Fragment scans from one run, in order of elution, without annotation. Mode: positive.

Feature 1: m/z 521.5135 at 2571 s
#m/e | norm. int.
503.5150 | 100
521.5059 | 41
463.4633 | 20
465.2677 | 15
504.4322 | 15
237.2344 | 13
210.1653 | 10
485.5675 | 10
211.1448 | 9
447.3698 | 8
461.3819 | 7
195.0333 | 5
489.4649 | 5
293.2145 | 4
227.1694 | 4
491.5435 | 4
377.3997 | 4
409.4003 | 3
209.1072 | 3
193.1621 | 3
315.3536 | 3
505.2682 | 3
479.3499 | 3
395.3096 | 2
433.4543 | 2
361.1961 | 2
181.0906 | 2
294.3101 | 2
122.9665 | 2
151.1688 | 2
153.1185 | 2
307.3671 | 2
205.1682 | 2
196.2174 | 2
477.4132 | 2
219.2216 | 2

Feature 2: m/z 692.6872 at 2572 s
#m/e | norm. int.
184.0728 | 100
585.3234 | 7
260.1612 | 7
570.9879 | 6
395.8681 | 6
357.2766 | 6
289.2427 | 6
688.9062 | 6
606.7206 | 5

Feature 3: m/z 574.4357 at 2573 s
#m/e | norm. int.
487.3813 | 100
556.5741 | 51
461.3890 | 41
311.2795 | 30
555.6829 | 27
292.2125 | 20
337.3729 | 15
462.4367 | 14
419.4290 | 14
517.4488 | 14
339.3417 | 14
304.2408 | 13
319.3300 | 13
490.3960 | 11
518.4748 | 11
237.2647 | 10
538.5642 | 10
530.4711 | 10
537.7198 | 8
539.5197 | 8
489.5261 | 7
557.4858 | 7
308.2325 | 7
349.3623 | 7
335.4068 | 6
542.6346 | 6
446.3872 | 6
514.5817 | 6
500.2419 | 6
516.3696 | 6
431.3264 | 6
312.3708 | 5
515.6111 | 5
408.3901 | 5
245.2560 | 5
415.3999 | 4

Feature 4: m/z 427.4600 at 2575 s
#m/e | norm. int.
371.2803 | 100
409.4221 | 71
233.1837 | 27
221.1733 | 26
269.1972 | 19
315.3800 | 12
410.4186 | 10
287.2673 | 10
367.4351 | 8
391.4554 | 7
297.3602 | 6
357.4082 | 5
372.1069 | 5
329.3014 | 5
217.1487 | 5
301.3034 | 5
385.3170 | 4
408.7942 | 4
273.2213 | 4
353.2184 | 3
399.4318 | 3
185.1960 | 3
241.2232 | 3
311.3538 | 3
231.1823 | 3
381.4467 | 3
245.2263 | 2
283.3246 | 2
193.1942 | 2
219.1803 | 2

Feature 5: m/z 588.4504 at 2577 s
#m/e | norm. int.
570.6259 | 100
489.4581 | 71
487.4670 | 40
488.4240 | 36
571.5098 | 36
530.5458 | 27
532.5563 | 18
569.7162 | 15
475.5545 | 12
552.6215 | 12
528.5639 | 11
546.4980 | 11
529.5318 | 10
486.8116 | 9
531.8485 | 9
500.5909 | 9
533.5390 | 7
558.7018 | 7
573.1491 | 7
470.4794 | 6
444.7352 | 6
490.4801 | 6
496.7286 | 6
448.4833 | 6
554.7559 | 5
507.5496 | 5
458.4112 | 5
471.4405 | 5
514.6280 | 5
543.6901 | 5
556.7046 | 5
504.5839 | 5
524.8255 | 4
384.3792 | 4
312.3875 | 4
420.7352 | 4

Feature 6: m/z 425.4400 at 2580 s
#m/e | norm. int.
407.4434 | 100
326.3596 | 69
425.4436 | 31
408.3904 | 31
369.4017 | 30
100.0899 | 29
397.4748 | 21
365.3289 | 21
389.3823 | 9
383.3346 | 9
367.4109 | 7
141.1645 | 6
341.3504 | 6
215.0636 | 5
123.1548 | 4
313.3290 | 4
267.3043 | 4
169.2097 | 4
337.2925 | 4
355.4269 | 3
299.3221 | 3
379.3709 | 3
381.4075 | 3
343.2293 | 3
225.2575 | 3
153.1072 | 3
257.1844 | 3
390.3471 | 3
201.1083 | 3
327.2169 | 3
366.3128 | 2
271.2736 | 2
298.2917 | 2
207.2365 | 2
309.3633 | 2
195.1476 | 2

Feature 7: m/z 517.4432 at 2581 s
#m/e | norm. int.
517.4460 | 100
405.3206 | 45
363.3228 | 24
251.1977 | 11
502.4224 | 8
445.4013 | 4
140.1069 | 2
333.2760 | 2
446.3589 | 1
443.3852 | 1
331.2598 | 1
389.3389 | 1

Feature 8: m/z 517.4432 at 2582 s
#m/e | norm. int.
405.3645 | 100
363.3351 | 15
502.4721 | 12
499.4981 | 8
445.4283 | 5
461.3336 | 4
251.1894 | 2

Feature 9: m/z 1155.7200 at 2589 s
#m/e | norm. int.
1127.7953 | 100
1096.8860 | 87
1109.0348 | 84
1017.0920 | 82
1137.6715 | 78
607.4126 | 73
817.7839 | 71
972.2441 | 67
928.5642 | 62
485.2750 | 61
1139.2512 | 58
775.7079 | 54
1035.8253 | 51
795.0168 | 47
1023.4019 | 47
870.1416 | 46
1013.6548 | 44
807.8114 | 40
692.3881 | 38
618.8572 | 35
916.7971 | 34
905.8970 | 34
931.8134 | 31
789.6689 | 21
639.5851 | 20

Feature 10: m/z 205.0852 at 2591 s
#m/e | norm. int.
149.1079 | 100
187.1148 | 39
163.0906 | 29
135.1074 | 17
121.1422 | 17
161.2108 | 10
164.1720 | 8
188.1732 | 7
97.0723 | 7
104.0669 | 3
177.1788 | 3
125.1210 | 3
188.7824 | 2

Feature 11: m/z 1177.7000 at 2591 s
#m/e | norm. int.
886.6104 | 100
885.6080 | 39
884.6066 | 15
1133.7141 | 8
1177.7010 | 8
1159.6992 | 3
724.5591 | 3

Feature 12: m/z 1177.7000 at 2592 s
#m/e | norm. int.
886.7837 | 100
885.7889 | 44
884.7874 | 16
1159.8511 | 6
887.9320 | 2

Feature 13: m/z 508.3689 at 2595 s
#m/e | norm. int.
314.3408 | 100
490.4671 | 11
140.1066 | 10
109.1009 | 5
123.1170 | 5
95.0852 | 4
138.1275 | 4
183.1488 | 3
97.1010 | 3
308.3300 | 2
151.1483 | 2

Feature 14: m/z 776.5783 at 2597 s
#m/e | norm. int.
184.0119 | 100
758.6897 | 35
635.4623 | 14
689.5549 | 4
759.7097 | 3

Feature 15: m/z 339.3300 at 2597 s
#m/e | norm. int.
267.2625 | 100
321.3470 | 13
249.2841 | 12
111.1246 | 8
265.2910 | 7
123.0627 | 7
109.0674 | 7
303.3249 | 6
137.0894 | 6
151.1291 | 5
83.1024 | 5
304.3513 | 5
81.0931 | 4
283.3220 | 4
125.1255 | 3
247.2839 | 3
153.1194 | 3
165.1666 | 3
139.1765 | 2
268.1521 | 2

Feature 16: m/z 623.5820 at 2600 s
#m/e | norm. int.
286.2181 | 100
547.5817 | 50
567.3796 | 33
605.5668 | 23
606.6568 | 12
511.3835 | 6
563.5695 | 6
565.5156 | 4
228.2239 | 4
615.2367 | 3
549.5704 | 2
591.5964 | 2
339.3117 | 2
396.4082 | 2

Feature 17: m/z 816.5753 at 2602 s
#m/e | norm. int.
798.6349 | 100
631.5945 | 64
461.2410 | 37
782.6864 | 24
462.3086 | 22
799.8077 | 20
662.6421 | 19
183.9862 | 18
780.7784 | 14
635.5915 | 12
757.6720 | 11
704.7241 | 10
488.4261 | 9
390.2251 | 8
674.7992 | 7
182.0658 | 7
436.3269 | 7
758.9263 | 6
675.7806 | 6
435.2906 | 6
756.7076 | 5
703.9586 | 5
686.6796 | 4
729.6836 | 4
640.6891 | 4
636.4786 | 4
784.8960 | 4
744.5925 | 4
337.3031 | 3
742.0770 | 3
487.4005 | 3
531.7209 | 3
696.6935 | 3
632.5592 | 3
534.5859 | 3
755.6014 | 3

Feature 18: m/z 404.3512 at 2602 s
#m/e | norm. int.
386.3581 | 100
149.0047 | 74
385.4250 | 51
251.2067 | 41
387.3817 | 36
333.3495 | 17
348.3926 | 14
376.3750 | 14
121.0474 | 13
151.0750 | 12
138.0851 | 10
330.2678 | 10
331.3560 | 10
369.3954 | 9
390.3944 | 9
347.3524 | 9
123.1496 | 8
291.2904 | 7
137.0774 | 7
285.2832 | 7
334.3877 | 6
149.9516 | 6
320.3700 | 6
109.1212 | 6
275.3129 | 6
336.4173 | 5
216.1265 | 5
217.1693 | 4
358.4179 | 4
236.2698 | 4
264.2742 | 4
306.3141 | 4
292.2253 | 4
193.2045 | 4
112.0642 | 4
256.2036 | 4

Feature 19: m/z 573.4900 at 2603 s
#m/e | norm. int.
517.4069 | 100
555.6563 | 32
337.3154 | 31
516.4521 | 20
319.3034 | 19
339.3195 | 18
311.3050 | 18
536.7257 | 12
461.3759 | 12
537.7083 | 9
554.6437 | 9
515.6237 | 8
237.2118 | 6
263.2887 | 5
556.5153 | 5
345.3329 | 4
499.6755 | 4
245.2053 | 4
219.2494 | 3
442.5190 | 3
135.1217 | 3
285.2806 | 3
513.5396 | 3
149.1800 | 3
419.4094 | 3
518.1231 | 2
481.5443 | 2
527.5358 | 2

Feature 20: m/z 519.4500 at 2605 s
#m/e | norm. int.
406.3741 | 100
407.3649 | 60
364.3486 | 30
503.5151 | 28
405.4039 | 24
504.5096 | 16
363.3622 | 13
365.3556 | 12
446.4697 | 8
447.4556 | 6
251.1851 | 4
252.2469 | 3
445.4471 | 3
463.4712 | 2
502.7594 | 2
501.4800 | 2

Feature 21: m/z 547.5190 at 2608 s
#m/e | norm. int.
210.2050 | 100
530.5838 | 79
227.2521 | 31
529.6356 | 17
513.5162 | 3
491.3752 | 3
531.5052 | 2

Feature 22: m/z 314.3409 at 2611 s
#m/e | norm. int.
297.2585 | 100
258.2205 | 21
136.0318 | 9
269.3297 | 5
95.1193 | 5

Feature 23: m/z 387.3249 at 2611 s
#m/e | norm. int.
201.1749 | 100
369.4145 | 52
217.1960 | 44
243.1960 | 36
368.4293 | 29
219.0719 | 14
173.1412 | 12
149.0664 | 8
261.2860 | 7
135.0388 | 5
331.3034 | 5
191.2176 | 4
247.2731 | 4
205.2036 | 4
163.2117 | 4
233.2115 | 3
177.1344 | 3
215.2547 | 3
289.3127 | 3
303.3634 | 3
275.2161 | 2
229.2715 | 2

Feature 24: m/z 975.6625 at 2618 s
#m/e | norm. int.
975.6626 | 100
957.8323 | 69
862.8201 | 50
958.9019 | 46
835.4108 | 42
863.8213 | 37
931.8154 | 36
939.8127 | 33
787.2263 | 32
877.5591 | 32
957.0400 | 26
758.6953 | 26
836.8101 | 26
878.9485 | 25
761.4835 | 25
925.8801 | 25
638.1294 | 24
913.2240 | 24
503.8741 | 24
721.9019 | 24
749.6344 | 24
661.4812 | 23
665.5725 | 23
565.8611 | 23
861.8975 | 22
557.2756 | 22
951.3438 | 21
663.2355 | 21
847.1951 | 21
805.6761 | 20
694.5453 | 20
693.3296 | 19
803.3031 | 19
785.7908 | 19
729.7899 | 19
859.8879 | 18

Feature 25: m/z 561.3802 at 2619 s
#m/e | norm. int.
449.4475 | 100
543.5521 | 92
542.5464 | 37
337.3883 | 24
448.3746 | 17
505.5602 | 15
504.8792 | 14
544.4743 | 13
503.5410 | 11
515.6216 | 9
525.6428 | 9
251.3147 | 8
501.5788 | 8
546.5195 | 7
517.6039 | 6
487.5343 | 6
518.6645 | 6
237.2523 | 6
489.5262 | 5
295.3312 | 5
502.8861 | 5
477.3926 | 4
476.4774 | 4
533.6533 | 4
528.3916 | 4
488.5806 | 4
500.7942 | 3
149.1385 | 3
223.1560 | 3
526.6409 | 3
363.1945 | 3
514.5887 | 3
499.5260 | 3
265.2892 | 3
472.5204 | 3
485.4575 | 3

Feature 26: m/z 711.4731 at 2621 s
#m/e | norm. int.
694.4888 | 100
693.4480 | 69
655.3380 | 36
653.6257 | 30
517.5437 | 24
476.3960 | 23
475.4188 | 17
309.3154 | 17
314.3774 | 15
613.6185 | 15
575.6754 | 12
652.4840 | 11
543.4757 | 10
635.5638 | 10
675.6117 | 10
184.1302 | 9
609.6848 | 9
679.6936 | 9
651.0646 | 9
573.6727 | 9
599.5098 | 8
669.5242 | 8
580.9121 | 7
427.0929 | 7
638.5281 | 7
676.6084 | 7
651.8486 | 6
458.5561 | 6
637.6521 | 6
471.5099 | 6
587.4049 | 6
666.8981 | 6
519.5637 | 6
574.5839 | 5
397.4703 | 5
477.3619 | 5

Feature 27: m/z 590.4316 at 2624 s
#m/e | norm. int.
133.0855 | 100
531.4752 | 55
291.2313 | 41
309.2788 | 37
247.2058 | 33
447.2629 | 32
405.2961 | 27
135.0796 | 25
479.4909 | 22
468.0648 | 20
322.6609 | 20
243.0505 | 19
200.2061 | 19
354.0643 | 18
113.8939 | 18
111.8660 | 17

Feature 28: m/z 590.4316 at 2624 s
#m/e | norm. int.
573.4495 | 100
572.5637 | 79
503.5039 | 26
571.6713 | 24
533.8784 | 22
532.5280 | 17
531.5233 | 16
534.5342 | 15
530.5543 | 12
477.5334 | 9
478.4070 | 9
554.6529 | 7
546.9046 | 7
558.5745 | 6
476.4967 | 5
447.3636 | 5
445.4714 | 4
485.4287 | 4
544.5656 | 4
516.5870 | 4
433.5220 | 4
449.3603 | 4
529.7545 | 4
390.2766 | 4
560.6098 | 4
535.2776 | 3
515.8245 | 3
500.5209 | 3
434.4812 | 3
536.5668 | 3
542.4065 | 3
514.4686 | 3
309.0136 | 3
423.3904 | 3
555.4902 | 3
574.6019 | 3

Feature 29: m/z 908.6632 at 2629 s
#m/e | norm. int.
255.2012 | 100
227.1474 | 68
891.6160 | 21
227.8016 | 4
515.4349 | 3
487.4146 | 3
255.9782 | 3

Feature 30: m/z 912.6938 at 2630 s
#m/e | norm. int.
255.2528 | 100
227.2302 | 66
895.8651 | 6
256.0562 | 4
359.3680 | 4
299.2283 | 3
387.4249 | 3
271.3091 | 3

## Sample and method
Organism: Homo sapiens
Instrument: LTQ Orbitrap Velos
Treatment: mock infection
Material: primary human airway epithelial cells
Method: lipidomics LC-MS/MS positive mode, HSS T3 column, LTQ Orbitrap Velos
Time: 0 h
Title: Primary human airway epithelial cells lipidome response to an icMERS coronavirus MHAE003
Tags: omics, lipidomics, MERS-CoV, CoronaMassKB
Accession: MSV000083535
